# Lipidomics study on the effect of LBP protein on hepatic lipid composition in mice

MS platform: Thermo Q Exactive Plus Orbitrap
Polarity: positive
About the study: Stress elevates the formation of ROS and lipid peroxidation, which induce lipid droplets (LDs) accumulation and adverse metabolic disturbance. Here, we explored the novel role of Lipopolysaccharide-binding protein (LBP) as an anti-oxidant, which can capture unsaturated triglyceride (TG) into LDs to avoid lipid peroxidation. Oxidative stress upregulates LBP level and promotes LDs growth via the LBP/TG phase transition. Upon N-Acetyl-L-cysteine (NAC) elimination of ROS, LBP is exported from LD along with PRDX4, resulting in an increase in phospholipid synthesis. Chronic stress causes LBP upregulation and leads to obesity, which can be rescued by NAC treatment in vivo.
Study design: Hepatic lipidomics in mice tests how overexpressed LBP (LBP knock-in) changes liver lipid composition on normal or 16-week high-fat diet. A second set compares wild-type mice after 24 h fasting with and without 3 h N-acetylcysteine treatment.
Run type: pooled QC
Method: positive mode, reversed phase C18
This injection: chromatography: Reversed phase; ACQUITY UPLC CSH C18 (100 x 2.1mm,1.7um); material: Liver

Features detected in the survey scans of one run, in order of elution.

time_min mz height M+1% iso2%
17.27 922.7912 1.1e7 64 -
17.27 924.8048 1.1e7 - -
17.27 959.8067 6.8e6 66 -
17.27 870.7598 5.9e6 58 -
17.27 910.8267 4.4e6 - -
17.27 968.8669 4.3e6 74 61
17.27 879.7431 3.0e6 - -
17.27 313.2747 2.1e6 - -
17.28 870.8673 1.1e7 - -
17.28 822.7566 3.4e6 - -
17.28 1025.9375 2.9e6 - -
17.31 232.9599 1.2e7 - -
17.31 232.7166 9.6e6 - -
17.31 232.9674 6.5e6 - -
17.33 301.5452 1.1e7 - -
17.33 913.8416 4.7e6 - -
17.33 889.8095 3.0e6 - -
17.33 226.9586 2.1e6 - -
17.35 226.7140 1.3e7 - -
17.35 1791.6364 8.4e6 102 68
17.37 219.9592 8.3e6 - -
17.37 301.5392 5.8e6 - -
17.38 883.7752 9.8e6 62 -
17.38 806.7989 4.0e6 - -
17.38 939.8606 2.3e6 - -
17.40 763.7572 1.0e7 42 -
17.40 912.8404 4.9e6 - -
17.42 926.8186 1.2e7 - -
17.42 924.8062 1.1e7 - -
17.42 981.8717 5.3e6 - -
17.42 891.8233 4.0e6 - -
17.42 822.7572 3.9e6 - -
17.42 1006.8832 3.8e6 - -
17.42 219.1979 3.3e6 - -
17.42 943.8565 2.8e6 - -
17.42 269.2276 2.6e6 - -
17.42 1745.5649 2.5e6 - -
17.42 903.8973 2.4e6 - -
17.42 219.4490 2.0e6 - -
17.43 213.2043 9.2e6 - -
17.43 213.4486 8.8e6 - -
17.43 909.8690 5.7e6 - -
17.43 213.4551 5.3e6 - -
17.43 1719.5450 3.4e6 - -
17.43 1711.5720 2.8e6 148 -
17.43 313.2750 2.7e6 - -
17.43 942.8503 2.1e6 - -
17.43 962.8260 2.0e6 - -
17.43 1779.6331 1.4e6 - -
17.45 1692.5274 5.2e6 118 74
17.45 1753.6225 3.4e6 125 62
17.45 873.7338 2.2e6 - -
17.45 229.7164 1.2e6 - -
17.47 970.8825 5.6e6 66 -
17.47 897.7852 5.0e6 - -
17.47 1728.6076 4.3e6 - -
17.47 229.7098 2.5e6 - -
17.47 1759.5803 1.9e6 - -
17.47 229.9610 1.4e6 - -
17.47 593.5534 1.4e6 - -
17.47 591.5374 1.2e6 - -
17.47 619.5699 1.2e6 - -
17.47 281.2488 9.5e5 - -
17.48 563.5421 8.3e6 54 -
17.48 1008.8991 6.5e6 62 -
17.48 537.5266 6.0e6 - -
17.48 589.5581 3.3e6 - -
17.48 223.2060 2.4e6 - -
17.48 845.7999 1.5e6 63 -
17.48 1034.9154 1.2e6 - -
17.50 810.7942 7.9e6 54 -
17.50 881.7620 6.0e6 55 -
17.50 565.5577 4.4e6 - -
17.50 879.7429 3.1e6 59 -
17.50 867.7818 3.0e6 50 -
17.50 591.5734 2.3e6 - -
17.50 907.7773 2.1e6 - -
17.50 341.3064 1.3e6 - -
17.50 996.8971 1.2e6 - -
17.51 916.9107 4.8e6 - -
17.51 965.8766 1.9e6 90 -
17.53 963.8387 1.2e7 46 -
17.53 915.8598 4.9e6 - -
17.53 1129.0157 2.9e6 - -
17.53 684.2065 6.0e5 - -
17.55 233.4643 1.2e7 - -
17.55 1028.9620 1.1e7 75 24
17.55 1042.9787 9.5e6 84 -
17.55 239.7174 5.4e6 - -
17.55 940.8730 4.7e6 77 -
17.55 239.9682 3.9e6 - -
17.55 659.6009 3.5e6 - -
17.55 631.5690 2.9e6 - -
17.55 1103.0011 2.0e6 - -
17.55 1155.0309 1.8e6 92 -
17.55 279.0946 1.6e6 - -
17.57 605.5531 5.9e6 40 -
17.57 233.2210 5.3e6 - -
17.57 233.4717 3.7e6 - -
17.57 1765.6174 1.8e6 116 -
17.57 300.1460 1.1e6 - -
17.57 269.2491 6.6e5 - -
17.59 226.9603 9.2e6 - -
17.59 226.7167 8.0e6 - -
17.59 914.8569 6.8e6 - -
17.59 1795.6693 6.3e6 90 -
17.59 226.9674 5.3e6 - -
17.59 891.8242 2.3e6 - -
17.59 890.8196 2.2e6 - -
17.59 862.7886 1.9e6 - -
17.59 782.5715 1.0e6 - -
17.60 301.5457 5.5e6 - -
17.60 881.9171 4.0e6 - -
17.60 220.4632 3.3e6 - -
17.60 1740.6054 2.4e6 111 -
17.60 1774.6052 2.0e6 113 -
17.60 967.8919 1.6e6 - -
17.62 220.2055 8.9e6 - -
17.62 1743.6387 8.6e6 115 63
17.62 220.4564 5.6e6 - -
17.62 938.9046 1.1e6 - -
17.64 220.2124 5.1e6 - -
17.64 1748.5907 3.7e6 102 69
17.64 901.7646 2.0e6 - -
17.64 634.5436 7.4e5 - -
17.66 972.8989 7.7e6 74 -
17.66 832.8150 5.2e6 56 -
17.66 806.8000 4.6e6 55 -
17.66 1010.9126 3.5e6 64 -
17.66 1008.9002 2.1e6 - -
17.66 998.9129 1.6e6 53 -
17.66 1036.9275 1.2e6 - -
17.68 951.8373 2.3e6 92 -
17.70 591.5739 9.8e6 38 -
17.70 882.7649 4.2e6 - -
17.70 563.5424 2.3e6 - -
17.70 1130.3234 1.9e6 - -
17.70 948.9384 1.6e6 - -
17.70 619.6059 1.3e6 - -
17.70 848.8180 1.3e6 - -
17.72 565.5578 1.2e7 36 -
17.72 869.7970 3.9e6 51 -
17.72 1131.0309 3.1e6 70 38
17.72 895.8116 2.4e6 50 -
17.72 1105.0162 2.2e6 69 -
17.72 843.7807 1.6e6 - -
17.72 537.5264 1.4e6 - -
17.72 617.5901 1.3e6 - -
17.72 1183.0611 8.8e5 68 -
17.72 992.9047 8.6e5 - -
17.72 601.5219 6.3e5 - -
17.72 1162.0026 6.3e5 - -
17.72 873.8294 5.9e5 - -
17.72 636.5595 5.7e5 - -
17.72 1110.9820 5.4e5 - -
17.72 1210.9789 5.3e5 - -
17.73 593.5883 2.6e6 - -
17.73 1157.0472 2.2e6 83 -
17.73 846.8290 1.1e6 - -
17.73 993.9137 9.4e5 - -
17.73 814.6433 4.4e5 - -
17.75 1012.9310 5.5e6 64 -
17.75 991.8710 3.1e6 67 -
17.75 1071.0112 1.9e6 82 -
17.75 1056.9955 1.4e6 61 -
17.75 820.8137 1.3e6 - -
17.75 886.8426 1.1e6 - -
17.75 994.9203 1.0e6 75 -
17.75 910.7942 7.6e5 - -
17.75 246.7254 6.0e5 - -
17.77 965.8546 7.4e6 63 19
17.77 1044.9950 5.8e6 75 28
17.77 1030.9787 4.9e6 67 -
17.77 968.9055 2.7e6 69 -
17.77 1531.2785 2.4e6 93 -
17.77 240.2211 2.4e6 - -
17.77 240.4720 1.6e6 - -
17.77 240.2289 9.0e5 - -
17.77 1559.2994 7.4e5 - -
17.77 819.5991 7.4e5 - -
17.77 1505.2644 7.2e5 87 -
17.77 1167.0642 4.6e5 - -
17.77 482.4073 4.2e5 - -
17.79 939.8391 8.2e6 63 -
17.79 1018.9789 5.7e6 72 27
17.79 1004.9631 4.4e6 62 50
17.79 942.8891 4.0e6 79 -
17.79 233.7173 2.3e6 - -
17.79 233.9680 1.4e6 - -
17.79 233.7246 1.2e6 - -
17.79 1768.6434 9.6e5 75 -
17.79 635.6004 8.9e5 - -
17.79 1039.9454 8.7e5 - -
17.79 1141.0498 8.6e5 59 -
17.79 217.1081 6.7e5 - -
17.79 771.6137 6.1e5 - -
17.81 913.8231 1.2e7 65 21
17.81 992.9628 8.8e6 75 21
17.81 978.9465 7.4e6 67 22
17.81 607.5692 6.9e6 38 8
17.81 227.2132 3.1e6 17 -
17.81 227.4640 2.1e6 - -
17.81 227.2204 1.7e6 - -
17.81 227.4712 1.2e6 - -
17.81 1097.0202 5.6e5 - -
17.81 502.4125 5.2e5 - -
17.81 219.4551 4.7e5 - -
17.83 890.8208 1.5e6 72 -
17.83 948.8052 1.2e6 - -
17.83 918.8482 1.1e6 80 -
17.83 863.7932 1.0e6 - -
17.83 280.1636 6.9e5 - -
17.83 1772.5851 6.8e5 92 97
17.83 1735.5766 5.9e5 - -
17.83 1453.2463 5.7e5 81 -
17.83 1212.9924 5.6e5 - -
17.83 1089.0217 5.5e5 - -
17.83 861.7786 5.3e5 - -
17.83 518.4074 4.7e5 - -
17.85 860.8466 3.1e6 55 -
17.85 1000.9316 1.8e6 78 -
17.85 894.7609 8.8e5 - -
17.85 865.8063 7.6e5 - -
17.85 886.8632 7.0e5 - -
17.85 1026.9476 5.4e5 - -
17.87 948.8985 8.8e6 56 -
17.87 974.9148 7.8e6 73 27
17.87 834.8312 4.9e6 56 -
17.87 808.8160 2.6e6 59 -
17.87 1064.9424 2.3e6 76 -
17.87 970.9222 2.2e6 69 -
17.87 908.7822 1.5e6 86 -
17.87 1133.0496 1.4e6 75 -
17.87 1159.0583 1.2e6 87 -
17.87 1038.9409 1.1e6 - -
17.87 645.6219 8.5e5 - -
17.87 839.7879 7.5e5 - -
17.89 944.9073 6.6e6 70 -
17.89 619.6056 3.7e6 58 23
17.89 1090.9581 2.5e6 84 -
17.89 923.8436 1.7e6 - -
17.89 591.5740 1.7e6 - -
17.89 905.7632 1.1e6 60 -
17.89 301.5482 8.1e5 - -
17.89 1185.0757 5.9e5 90 -
17.89 1117.9803 5.6e5 - -
17.89 1116.9762 4.7e5 - -
17.89 949.8589 4.6e5 - -
17.89 935.8067 4.2e5 - -
17.91 593.5897 8.6e6 43 -
17.91 922.8812 4.4e6 51 21
17.91 897.8283 3.7e6 60 -
17.91 565.5578 2.3e6 - -
17.91 1276.8586 1.8e6 196 -
17.91 1533.2967 7.5e5 69 -
17.91 1560.3131 6.3e5 - -
17.91 237.2224 5.0e5 - -
17.93 871.8129 2.2e6 - -
17.93 848.8420 1.2e6 - -
17.93 864.8046 8.8e5 - -
17.95 881.7609 6.3e6 - -
17.95 1014.9474 5.8e6 73 44
17.95 1314.8680 4.4e6 128 -
17.95 760.5884 2.2e6 58 -
17.95 1040.9635 2.0e6 72 -
17.95 786.6038 1.6e6 38 -
17.95 806.5733 1.4e6 - -
17.95 782.5721 1.3e6 40 -
17.95 810.6047 1.3e6 - -
17.95 1004.9061 1.0e6 68 -
17.95 996.9390 9.4e5 74 -
17.95 1059.0100 9.1e5 75 -
17.95 784.5875 7.5e5 - -
17.95 910.7935 6.8e5 - -
17.95 822.8291 6.4e5 58 -
17.95 1019.9026 5.0e5 - -
17.97 967.8704 2.6e6 66 -
17.97 993.8872 2.3e6 59 -
17.97 1047.0100 1.7e6 - -
17.97 1032.9941 1.4e6 75 29
17.97 1073.0266 1.2e6 79 -
17.97 978.8908 9.9e5 76 -
17.97 1091.0360 8.4e5 - -
17.97 1030.9213 6.4e5 85 -
17.97 1456.2645 5.7e5 44 -
17.97 952.8771 4.7e5 - -
17.97 1117.0517 4.4e5 - -
17.99 936.8989 1.2e7 67 24
17.99 1352.3774 5.0e6 83 -
17.99 1351.3782 3.6e6 - -
17.99 892.8379 7.1e5 - -
17.99 1481.2760 4.3e5 99 87
18.01 879.7498 3.6e6 - -
18.01 944.8674 1.6e6 67 -
18.01 853.7295 1.5e6 - -
18.01 942.8550 1.0e6 53 -
18.01 920.8624 1.0e6 - -
18.01 946.7920 9.8e5 51 -
18.01 845.7460 8.4e5 - -
18.01 919.8541 8.1e5 - -
18.01 895.7642 7.6e5 - -
18.01 768.5580 7.6e5 - -
18.01 903.7428 7.4e5 - -
18.01 1736.5809 5.0e5 - -
18.01 868.7451 4.9e5 - -
18.01 895.7180 4.6e5 - -
18.04 1389.8863 4.6e6 - -
18.04 888.8787 1.3e6 61 -
18.04 1028.9638 9.5e5 71 -
18.04 953.8355 8.1e5 - -
18.04 998.9508 4.5e5 - -
18.06 946.9228 6.2e6 74 24
18.06 1092.9735 4.5e6 106 -
18.06 976.9301 2.7e6 67 24
18.06 862.8624 2.3e6 59 30
18.06 1002.9475 2.1e6 80 -
18.06 972.9401 1.7e6 84 -
18.06 951.8739 5.3e5 - -
18.08 1151.0517 8.0e6 90 40
18.08 1071.9134 7.4e6 73 34
18.08 1137.0365 5.4e6 81 37
18.08 1425.8958 3.5e6 126 -
18.08 1427.8956 2.3e6 - -
18.08 836.8460 1.4e6 - -
18.08 266.7355 1.3e6 - -
18.08 647.6374 1.2e6 - -
18.08 1118.9972 1.1e6 80 -
18.08 266.9863 1.0e6 - -
18.08 619.6058 8.0e5 - -
18.08 301.5415 7.5e5 - -
18.08 1192.1034 6.2e5 - -
18.08 1087.8878 4.6e5 - -
18.08 1191.1021 4.2e5 - -
18.10 920.9054 1.1e7 67 -
18.10 621.6212 2.2e6 - -
18.10 593.5895 1.5e6 - -
18.10 896.8958 1.4e6 - -
18.10 1109.0041 6.3e5 83 -
18.12 1016.9628 5.4e6 75 32
18.12 1042.9785 4.3e6 70 34
18.12 537.4479 3.6e6 44 -
18.12 795.6961 3.2e6 26 -
18.12 1462.4057 2.6e6 118 -
18.12 444.3768 2.4e6 37 -
18.12 1090.9581 1.8e6 85 -
18.12 215.1804 6.8e5 - -
18.14 990.9466 6.3e6 66 22
18.14 1500.4150 4.3e6 111 -
18.14 1499.4150 2.3e6 - -
18.14 1006.9211 2.0e6 76 25
18.14 980.9060 1.6e6 63 -
18.14 1032.9358 1.5e6 83 -
18.14 1246.0835 8.6e5 - -
18.14 1245.0779 6.4e5 - -
18.14 1058.9508 5.3e5 97 -
18.14 1146.0276 4.8e5 - -
18.16 369.3530 1.2e7 28 4
18.16 954.8898 7.9e6 67 -
18.16 964.9296 3.2e6 69 27
18.16 1080.9731 2.1e6 75 -
18.18 1537.9240 4.1e6 - -
18.18 612.5595 1.4e6 - -
18.18 1262.1804 1.2e6 - -
18.18 586.5433 4.4e5 - -
18.20 794.6925 1.0e7 - -
18.20 285.2588 3.9e6 - -
18.20 1574.4349 3.1e6 127 -
18.20 1083.0136 1.9e6 88 -
18.20 1056.9951 1.9e6 78 -
18.20 1030.9788 1.1e6 76 23
18.20 890.8936 6.5e5 60 -
18.20 1000.9699 4.5e5 - -
18.22 974.9537 2.0e6 - -
18.22 1121.0244 1.8e6 87 -
18.22 1004.9635 7.6e5 84 -
18.22 524.4609 6.1e5 - -
18.22 270.2307 4.7e5 - -
18.25 1064.9431 3.5e6 94 -
18.25 1090.9577 3.2e6 80 -
18.25 1611.9435 3.2e6 - -
18.25 948.9407 2.6e6 69 -
18.25 1077.9642 2.3e6 76 33
18.25 1179.0825 1.6e6 105 -
18.25 1099.9447 1.5e6 88 -
18.25 1147.0402 1.4e6 95 -
18.25 1165.0678 1.1e6 98 -
18.25 462.1486 5.1e5 - -
18.25 1135.0340 5.1e5 88 -
18.27 1044.9951 6.5e6 66 29
18.27 1092.9723 3.7e6 81 -
18.27 1247.0932 1.8e6 74 37
18.27 1273.1085 1.3e6 91 -
18.27 821.7164 1.3e6 54 -
18.27 1182.1256 6.2e5 - -
18.27 1118.9884 6.1e5 - -
18.27 1155.1074 5.6e5 - -
18.27 1141.0847 4.9e5 - -
18.29 1049.9319 8.3e6 79 29
18.29 1152.0559 8.2e6 48 -
18.29 1123.0420 6.9e6 89 -
